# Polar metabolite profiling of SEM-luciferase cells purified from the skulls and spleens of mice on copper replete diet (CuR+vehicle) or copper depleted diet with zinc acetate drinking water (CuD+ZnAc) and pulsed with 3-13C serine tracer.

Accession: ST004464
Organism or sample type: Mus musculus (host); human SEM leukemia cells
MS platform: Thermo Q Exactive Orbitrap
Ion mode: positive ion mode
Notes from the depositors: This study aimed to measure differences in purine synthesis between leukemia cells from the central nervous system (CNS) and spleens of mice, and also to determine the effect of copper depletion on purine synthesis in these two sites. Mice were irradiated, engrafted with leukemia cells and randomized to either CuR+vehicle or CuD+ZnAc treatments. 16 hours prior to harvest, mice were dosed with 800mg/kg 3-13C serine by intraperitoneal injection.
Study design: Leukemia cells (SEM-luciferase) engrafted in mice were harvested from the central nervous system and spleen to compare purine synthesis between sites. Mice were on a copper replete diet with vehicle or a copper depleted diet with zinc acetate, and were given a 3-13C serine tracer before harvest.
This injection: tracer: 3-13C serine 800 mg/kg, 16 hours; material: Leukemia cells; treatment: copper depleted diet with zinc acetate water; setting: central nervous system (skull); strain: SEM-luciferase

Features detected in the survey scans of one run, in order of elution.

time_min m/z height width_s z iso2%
8.38 281.130 2.8e5 11 - -
8.38 116.107 2.7e5 14 - -
8.38 104.114 2.6e5 14 - -
8.38 166.070 2.3e5 9 - -
8.38 75.055 2.1e5 13 - -
8.38 420.309 2.1e5 8 - -
8.38 71.939 1.8e5 8 - -
8.40 323.131 1.5e6 13 - -
8.40 158.153 1.2e6 11 - -
8.40 258.047 8.0e5 19 - -
8.40 316.046 7.8e5 17 - -
8.40 101.016 4.0e5 13 - -
8.40 365.087 3.8e5 15 - -
8.40 217.063 3.8e5 10 - -
8.40 189.086 3.4e5 14 - -
8.40 176.055 2.9e5 13 - -
8.40 83.270 2.8e5 45 - -
8.40 369.067 2.6e5 8 - -
8.40 419.167 1.8e5 7 - -
8.42 228.087 7.3e5 37 - -
8.42 245.059 3.1e5 13 - -
8.42 198.075 3.1e5 15 - -
8.42 138.054 2.7e5 13 - -
8.44 333.056 9.2e5 17 - -
8.44 191.066 8.9e5 17 - -
8.44 190.070 7.4e5 14 - -
8.44 199.021 6.8e5 11 - -
8.44 360.044 6.4e5 17 - -
8.44 74.023 5.5e5 11 - -
8.44 342.087 5.5e5 13 - -
8.44 263.080 4.7e5 10 - -
8.44 144.065 4.2e5 18 - -
8.44 190.049 2.7e5 8 - -
8.44 178.122 2.5e5 8 - -
8.44 493.081 2.0e5 5 - -
8.44 82.052 1.3e5 8 - -
8.46 177.086 1.4e6 24 - -
8.46 378.064 1.1e6 14 1 -
8.46 393.083 9.9e5 11 - -
8.46 270.046 9.1e5 17 - -
